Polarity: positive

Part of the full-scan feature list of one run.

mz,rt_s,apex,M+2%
975.606,434,8.5e3,-
450.332,434,8.3e3,-
716.592,434,8.3e3,-
282.143,434,8.2e3,-
786.597,434,6.5e3,-
313.330,434,7.0e3,-
261.643,434,8.5e3,-
283.137,434,6.3e3,-
508.604,435,1.3e4,-
274.168,435,6.2e3,-
510.622,435,8.4e3,-
473.299,435,8.0e3,-
507.334,435,6.8e3,-
733.402,435,1.7e4,-
379.283,435,1.0e4,-
273.667,435,9.8e3,-
274.673,436,1.4e4,-
282.635,436,1.4e4,-
564.261,436,1.2e4,-
445.117,436,5.5e3,-
401.265,436,5.5e3,-
485.112,436,1.4e4,25
548.295,437,3.3e4,-
341.304,437,2.1e4,-
104.106,437,2.0e4,-
496.339,437,1.0e4,-
261.219,437,7.3e3,-
317.178,437,1.8e4,-
560.372,437,6.8e3,-
142.978,438,6.5e3,-
385.293,438,6.1e3,-
538.387,438,9.9e3,-
598.384,438,6.8e3,-
576.409,438,5.1e4,-
751.409,439,6.4e3,-
492.572,439,3.0e4,-
265.650,439,1.4e4,-
530.292,439,8.4e3,-
487.247,439,7.1e3,-
320.330,439,6.1e3,-
534.369,439,1.4e4,-
263.237,440,3.7e4,-
197.119,440,2.8e4,-
439.231,440,2.2e4,-
377.265,440,3.7e4,-
337.274,440,3.6e4,-
355.283,440,1.8e4,-
319.194,440,5.2e3,-
536.406,440,3.8e4,-
558.387,440,6.8e3,-
335.151,441,1.1e4,-
427.300,441,5.2e3,-
379.279,442,6.8e3,-
344.262,442,2.6e4,6
142.980,442,6.7e3,-
326.305,442,3.3e4,-
348.286,442,1.1e4,-
184.985,442,8.5e3,-
99.513,442,8.4e3,-
217.104,443,7.0e3,-
140.998,443,1.2e4,-
125.085,443,9.6e3,-
361.234,444,1.4e4,-
185.115,444,6.1e3,-
229.142,444,5.4e3,-
735.416,444,1.9e4,12
143.959,444,6.2e3,-
552.327,444,6.0e3,-
496.340,445,2.0e4,-
428.334,445,5.9e3,-
514.327,445,5.5e4,-
90.508,445,2.4e4,-
492.572,445,1.8e4,-
265.650,446,8.7e3,-
530.294,446,5.9e3,-
538.386,446,3.6e4,-
539.386,446,8.3e3,-
534.389,446,7.9e3,-
546.484,446,6.7e3,-
199.188,447,8.0e3,-
560.369,447,1.5e4,-
536.407,447,2.1e4,-
435.181,447,8.2e3,-
389.180,447,6.8e3,-
301.077,447,6.1e3,-
245.151,447,5.2e3,-
782.565,448,4.1e4,13
329.577,448,2.8e4,-
293.226,448,2.2e4,-
810.592,448,1.9e4,12
768.582,448,1.5e4,11
558.388,448,1.3e4,-
383.166,448,1.3e4,-
808.578,448,9.4e3,-
540.340,448,9.0e3,-
717.413,448,8.5e3,-
828.545,448,8.0e3,21
215.180,448,6.7e3,-
128.062,448,5.8e3,-
115.054,448,5.7e3,-
351.217,448,3.4e4,-
259.170,448,7.5e3,-
269.227,448,7.2e3,-
723.429,448,6.1e3,-
584.405,448,7.4e3,-
217.107,448,6.6e3,-
247.167,448,6.1e3,-
502.326,449,7.2e3,-
305.248,449,4.4e4,-
480.344,449,3.9e4,-
103.956,449,9.6e3,-
522.353,449,6.1e3,-
562.420,449,2.0e4,-
491.273,450,1.1e4,-
679.414,450,7.9e3,-
378.297,450,6.4e3,-
261.130,450,5.8e3,-
229.139,450,5.7e3,-
564.401,450,5.9e3,-
332.334,450,1.6e4,-
214.090,451,4.2e4,-
256.263,451,2.3e4,-
381.298,452,6.2e3,-
427.300,452,6.2e3,-
352.177,452,2.9e4,35
255.232,452,1.5e4,-
299.197,452,6.1e3,-
219.210,452,4.0e4,-
311.151,452,2.8e4,37
238.222,452,1.9e4,-
334.204,452,1.4e4,-
318.228,452,1.1e4,-
293.178,452,9.9e3,-
368.199,453,3.4e4,-
714.737,453,3.3e4,-
377.186,453,2.2e4,-
753.361,453,1.0e4,-
378.184,453,9.3e3,-
360.210,453,8.0e3,-
473.411,454,2.8e4,-
735.674,454,2.4e4,-
159.076,454,2.2e4,-
325.138,454,1.0e4,-
529.255,454,8.8e3,-
484.438,454,6.8e3,-
455.181,454,4.1e4,4
510.451,454,2.6e4,-
804.399,454,1.9e4,10
757.375,454,8.2e3,-
721.548,454,5.8e3,-
703.450,454,9.4e3,-
519.363,454,7.5e3,-
141.067,455,8.0e3,-
777.381,455,6.7e3,38
718.029,455,5.5e4,-
327.217,455,3.8e4,-
712.452,455,2.8e4,-
245.227,455,2.0e4,-
370.276,455,1.9e4,-
128.062,455,1.8e4,-
740.484,455,1.6e4,-
223.167,455,1.5e4,-
719.173,455,1.3e4,-
603.535,455,1.1e4,-
199.148,455,9.9e3,-
191.179,455,9.1e3,-
433.197,455,9.0e3,-
121.100,455,8.7e3,-
129.068,455,8.7e3,-
688.393,455,8.6e3,-
633.518,455,8.2e3,-
346.273,455,8.1e3,-
367.191,455,8.1e3,-
411.179,455,7.7e3,-
119.085,455,7.0e3,-
701.434,455,6.1e3,-
188.084,455,6.1e3,-
143.085,455,5.2e3,-
306.568,455,5.2e4,-
207.138,455,3.3e4,-
739.391,455,3.0e4,-
147.043,455,2.5e4,-
217.158,455,2.0e4,-
203.179,455,1.7e4,-
115.053,455,1.6e4,-
249.185,455,1.4e4,-
131.085,455,1.4e4,-
185.131,455,1.3e4,-
171.116,455,1.3e4,-
307.666,455,1.2e4,-
609.488,455,1.1e4,-
209.152,455,1.1e4,-
175.147,455,9.7e3,-
189.126,455,9.6e3,-
145.100,455,9.3e3,-
308.714,455,8.2e3,-
755.366,455,8.0e3,-
193.120,455,7.9e3,-
163.148,455,7.8e3,-
117.069,455,7.3e3,-
